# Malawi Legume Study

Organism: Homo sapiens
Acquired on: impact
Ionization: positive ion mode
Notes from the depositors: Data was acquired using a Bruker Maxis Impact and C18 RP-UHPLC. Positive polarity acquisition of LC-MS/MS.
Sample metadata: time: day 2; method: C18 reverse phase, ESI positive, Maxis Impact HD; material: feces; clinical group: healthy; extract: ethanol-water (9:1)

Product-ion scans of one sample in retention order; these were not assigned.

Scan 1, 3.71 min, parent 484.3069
VERY STRONG, >50%: 484.3110
MEDIUM, 4-15%: 86.1012,95.0549,135.0132,140.0708,156.0927,187.0456,193.1699,202.0675,217.0457,234.9851,259.0851,279.2209,285.1696,339.2242,372.1733,376.2691,384.1451,386.8276,394.1092,397.1670,401.2872,417.6856,423.6972,437.1350,440.9901,447.0537,460.0613

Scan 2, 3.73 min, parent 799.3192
VERY STRONG, >50%: 343.1641
STRONG, 15-50%: 344.1816,591.3207,592.3203,593.3336
MEDIUM, 4-15%: 173.0931,207.1178,213.1300,235.1154,290.1162,292.1047,328.8663,348.8429,362.2570,464.2398,465.5660,467.2330,484.2626,488.1714,514.1879,588.1631,589.3021,609.5801,636.0312,640.5764,653.8519,728.1356,796.3380

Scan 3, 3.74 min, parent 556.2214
VERY STRONG, >50%: 556.2248
STRONG, 15-50%: 156.0126,180.1060,259.1101,303.1754,431.1422,433.1533
MEDIUM, 4-15%: 202.1005,206.0826,212.1205,217.0988,233.1153,243.1185,260.1163,274.1243,275.1156,276.1384,301.1634,303.1481,304.1687,367.1660,368.1711,369.0966,384.1935,389.1253,416.1299,432.1457,553.3025

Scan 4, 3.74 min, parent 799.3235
VERY STRONG, >50%: 343.1678,591.3177
STRONG, 15-50%: 344.1691,509.1551,592.3286
MEDIUM, 4-15%: 124.0801,176.0360,186.0955,306.1351,335.2504,415.0148,415.9749,441.5359,445.1866,458.7083,466.2532,467.2350,467.3970,468.2485,475.1776,501.5855,510.1611,589.3127,593.3234,630.2217,716.0512,797.3254,797.4515

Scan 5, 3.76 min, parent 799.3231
VERY STRONG, >50%: 343.1678,591.3177
STRONG, 15-50%: 343.1356,344.1674,509.1581,589.3062,592.3226
MEDIUM, 4-15%: 180.1051,207.1157,244.2258,285.1580,295.1225,306.1311,345.1732,386.0937,427.1847,429.1949,440.4124,466.2415,467.2325,491.6816,507.2411,549.2567,590.3080,591.2498,594.3552,662.2477,755.8984

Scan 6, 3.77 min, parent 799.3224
VERY STRONG, >50%: 343.1649,591.3201
STRONG, 15-50%: 592.3248
MEDIUM, 4-15%: 164.0721,166.0932,283.1532,289.1603,290.0021,291.2567,306.1303,344.1745,345.1731,429.1938,430.1884,467.2541,509.1639,510.1669,589.2755,592.2688,593.3199,594.2697,641.9471,648.5834,671.7933,674.2830,690.7776,733.9872,797.2969

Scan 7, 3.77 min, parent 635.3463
VERY STRONG, >50%: 387.1914
STRONG, 15-50%: 164.0775,358.1562,388.1935,464.2090,465.2071,510.2577,511.2633,635.3458
MEDIUM, 4-15%: 180.1034,226.1143,269.1295,270.0975,272.0689,300.1228,301.1540,303.1753,344.1686,347.1073,386.1829,405.0737,539.6634,549.9631,551.1985,589.3005,596.1985,612.9569,628.8232

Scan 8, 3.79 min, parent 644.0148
VERY STRONG, >50%: 644.0142
MEDIUM, 4-15%: 117.0367,138.0954,175.0321,177.1058,183.0729,191.0684,234.1361,236.0959,283.2479,291.2149,300.1120,317.1456,350.0097,404.1722,414.2355,427.0633,434.6585,467.2572,478.1543,524.6483,552.5411,589.1743,591.3157,613.3903,621.1514,638.0129,640.9992

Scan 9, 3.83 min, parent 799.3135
VERY STRONG, >50%: 343.1674,591.3170
STRONG, 15-50%: 306.1382,344.1716,429.2002,592.3204
MEDIUM, 4-15%: 138.1001,147.0470,164.0811,354.0823,361.9877,398.2406,403.4566,440.3307,466.2305,467.2524,508.1609,509.1544,510.1652,521.2266,589.3083,593.3240,607.0258,617.6165,622.1262,645.2552,674.2485,754.1777

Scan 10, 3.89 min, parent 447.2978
VERY STRONG, >50%: 447.2937
MEDIUM, 4-15%: 136.0796,166.0909,183.1191,185.9490,203.1116,213.9767,232.9371,233.0675,253.1616,257.8842,275.0710,291.1755,293.1442,296.1629,298.1735,301.1469,323.1546,329.2369,335.1216,337.9575,359.2498,387.0941,399.0852,400.1725,403.1838,412.7888,445.2449

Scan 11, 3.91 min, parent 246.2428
VERY STRONG, >50%: 246.2462
STRONG, 15-50%: 143.0853
MEDIUM, 4-15%: 105.0750,107.0519,113.0680,136.9902,175.0027,202.0936,203.2347,211.1271,216.1056,219.0246,226.0310,237.0275

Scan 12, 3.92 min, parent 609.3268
VERY STRONG, >50%: 180.1060,303.1744,609.3192
STRONG, 15-50%: 164.0810,182.0850,257.1316,287.1378,305.1449,484.2516,607.3135
MEDIUM, 4-15%: 124.0811,140.0739,156.0193,181.1068,288.1408,297.1190,303.1030,304.1798,305.1865,307.7852,343.1739,362.1911,483.2321,484.2089,485.2493,553.2668,560.6462,606.7062

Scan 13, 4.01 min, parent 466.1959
VERY STRONG, >50%: 466.1972
STRONG, 15-50%: 164.0944,373.1486,397.3094
MEDIUM, 4-15%: 86.1040,147.0328,166.0883,187.0262,191.1503,195.1374,197.1365,213.1022,226.1145,252.1987,253.1925,261.0273,273.2351,304.1560,342.0781,383.1929,389.1465,395.2442,415.3222,420.8076,433.1754,433.3413,448.7886,464.3101

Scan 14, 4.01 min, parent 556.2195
VERY STRONG, >50%: 301.1560
STRONG, 15-50%: 299.1412
MEDIUM, 4-15%: 256.1595,259.1488,273.1601,302.1614,303.1653,306.1159
WEAK, <4%: 99.9920,119.0677,173.1307,225.1104,233.1488,234.0314,243.1169,256.0822,275.1699,300.1228,305.0202,339.1533,398.0704,415.0900,439.0800,468.9814,500.3911,503.4951,525.0411,556.2173

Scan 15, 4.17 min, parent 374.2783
VERY STRONG, >50%: 355.2641
STRONG, 15-50%: 93.0756,119.0898,185.1353,247.1760,323.1442,331.1443,337.2535,356.2650,374.2780
MEDIUM, 4-15%: 95.0923,121.1038,122.0596,137.0977,144.1025,147.1199,159.1218,163.1518,164.1185,167.0935,181.0394,197.1403,199.1525,212.1567,215.1852,229.1520,331.0630,348.9986

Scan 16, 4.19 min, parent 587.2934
VERY STRONG, >50%: 343.1660
STRONG, 15-50%: 344.1727,346.1912,404.1965,462.2014,463.2091,464.2139,465.2246
MEDIUM, 4-15%: 89.0640,133.0875,177.1185,180.1046,210.1204,316.1467,331.1685,333.1826,348.2118,360.2101,390.1783,391.1779,393.2031,406.2199,421.2261,450.1968,466.2356,467.2376,585.2776,585.3161

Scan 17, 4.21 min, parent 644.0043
VERY STRONG, >50%: 644.0138
STRONG, 15-50%: 641.0106
MEDIUM, 4-15%: 120.0821,134.0817,145.1050,184.0734,259.0854,273.1380,290.9264,292.1696,355.2633,397.0471,410.1927,441.2178,462.7671,466.7085,471.2359,495.3318,513.1628,516.2503,540.2513,550.9437,567.3574,572.2633,600.0910,622.0320,622.2081,627.8527

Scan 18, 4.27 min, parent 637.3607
VERY STRONG, >50%: 222.1155,347.1979
STRONG, 15-50%: 162.0946,180.1055,206.1169,222.0840,223.1181,270.1399,344.1755,345.1884,348.1975,367.1607,617.3268
MEDIUM, 4-15%: 206.0341,220.0911,301.1554,327.1759,338.9951,375.2576,468.2550,532.6807,539.8810,558.5381,581.1541,634.1330,634.3669,635.1981,635.4008

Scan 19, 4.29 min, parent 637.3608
VERY STRONG, >50%: 222.1141,347.1960
STRONG, 15-50%: 348.1971
MEDIUM, 4-15%: 124.0820,146.1025,162.0938,180.1037,207.1453,210.1213,212.1280,223.1173,237.1110,284.9447,301.0342,302.1652,327.1717,345.1797,348.1641,367.1605,376.0777,431.1837,468.2508,498.4629,511.0441,543.2893,634.3126,634.3771,637.3558

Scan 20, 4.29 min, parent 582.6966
VERY STRONG, >50%: 89.0655,124.0845,133.0895,177.1156
STRONG, 15-50%: 102.0735,144.0815,146.0986,155.1004,175.0938,193.1171,221.1423,291.1757,344.1784,355.0868,389.2009,445.2341,462.2024
MEDIUM, 4-15%: 78.0194,87.0476,90.0685,142.0884,166.0939,167.0993,171.1146,199.1266,207.7941,390.1936,426.7408

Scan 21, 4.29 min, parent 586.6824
VERY STRONG, >50%: 89.0648,133.0900,343.1653
STRONG, 15-50%: 80.0622,124.0861,177.1131,346.1941,462.2066,464.2164,465.2214,466.2322
MEDIUM, 4-15%: 87.0494,102.0734,125.0807,134.0908,146.0988,155.1016,167.1017,180.1048,190.1236,212.1328,221.1413,299.1355,345.1771,348.2092,404.2087,463.2122,530.2347

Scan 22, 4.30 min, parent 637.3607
VERY STRONG, >50%: 347.1947
STRONG, 15-50%: 222.1154,348.1972
MEDIUM, 4-15%: 162.0930,180.1028,206.1175,212.1077,221.1412,223.1175,301.1550,329.1786,345.1779,481.2358,512.2892,576.1816,585.2695,590.0549,623.3031,630.3151,635.2280
WEAK, <4%: 186.9209,209.0656,269.1341,291.1677,537.3615,571.2508,613.5147,635.4897

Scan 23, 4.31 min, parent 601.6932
VERY STRONG, >50%: 89.0644,133.0902,177.1143
STRONG, 15-50%: 80.0608,87.0504,102.0740,124.0831,134.1010,144.0842,146.0971,155.1022,166.0914,168.1147,190.1207,199.1294,276.1483,287.1431
MEDIUM, 4-15%: 111.0729,159.1000,345.8743,373.1828,478.1963,479.1865,508.2602,549.2946,569.3162,590.1111,598.6668

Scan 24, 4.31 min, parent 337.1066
VERY STRONG, >50%: 337.1069
STRONG, 15-50%: 166.0896
MEDIUM, 4-15%: 75.0692,84.9639,85.1042,93.0734,124.0810,125.0879,135.0873,180.0972,188.0679,221.1974,224.1931,225.1051,234.0791,235.2341,240.0556,248.9384,249.9802,255.1142,277.2206,284.1906,294.1379,303.1581,327.6627,329.1104,329.1339,331.2176

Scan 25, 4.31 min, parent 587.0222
VERY STRONG, >50%: 343.1668
STRONG, 15-50%: 102.0713,133.0881,301.1553,464.2126
MEDIUM, 4-15%: 80.0598,89.0634,129.1045,144.0828,146.0985,168.1093,177.1172,180.1046,209.1080,243.1570,299.1380,333.1855,345.1792,346.1927,360.2133,391.1899,406.2110,462.2001,463.2112,465.2297,466.2290,467.2433,585.2760

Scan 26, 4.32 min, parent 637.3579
VERY STRONG, >50%: 222.1153,347.1982
STRONG, 15-50%: 124.0832,133.0897,206.1178,222.0807,223.1158,345.1898,348.2015,349.2051,431.1845
MEDIUM, 4-15%: 89.0587,137.0883,146.0992,166.0964,186.0655,207.7943,225.1340,243.9066,302.1537,318.1724,409.0401,411.1844,416.0182,456.2153,548.9550,569.4216,601.2011

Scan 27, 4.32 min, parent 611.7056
VERY STRONG, >50%: 89.0648,102.0720,124.0846,133.0913,177.1160
STRONG, 15-50%: 87.0473,90.0664,131.0729,146.0992,155.1028,166.0902,190.1220,210.1224,221.1476,301.1541,331.8679
MEDIUM, 4-15%: 117.0985,134.0944,137.0467,207.1259,243.1508,252.0907,265.1710,397.2416,435.2239,459.7122,589.0966,609.9092

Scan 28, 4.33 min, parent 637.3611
VERY STRONG, >50%: 89.0645,133.0898,222.1139,347.1917
STRONG, 15-50%: 80.0598,87.0479,144.0829,155.0994,166.0929,177.1156,193.1110,199.1266,219.1305,221.1407,228.7941,243.1452,271.1468,301.1514,303.1690,343.1638,344.1721,346.1858,348.2066,353.1422,406.0099,634.2817,635.0237,635.3502

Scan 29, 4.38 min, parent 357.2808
VERY STRONG, >50%: 357.2823
STRONG, 15-50%: 81.0756,123.1229,187.1525,281.9891,286.1090
MEDIUM, 4-15%: 78.0116,121.0713,126.0161,147.1266,149.0996,149.1339,150.0385,165.1627,201.1655,215.0558,222.9645,263.1929,308.1648,317.0799,328.0030,332.2205,338.9362,339.1386,340.2768,347.0547,351.8801,355.2462

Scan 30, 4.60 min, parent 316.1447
VERY STRONG, >50%: 180.1051
STRONG, 15-50%: 124.0814,149.0655,196.0607,258.0646,264.1661,303.1698
MEDIUM, 4-15%: 97.1040,105.0365,138.0959,150.0693,157.1025,166.0931,178.0581,189.1208,204.0241,222.0416,223.0560,225.9712,240.0499,246.1626,255.1542,259.1799,265.1721,273.1400,291.1247,301.1431,311.1427
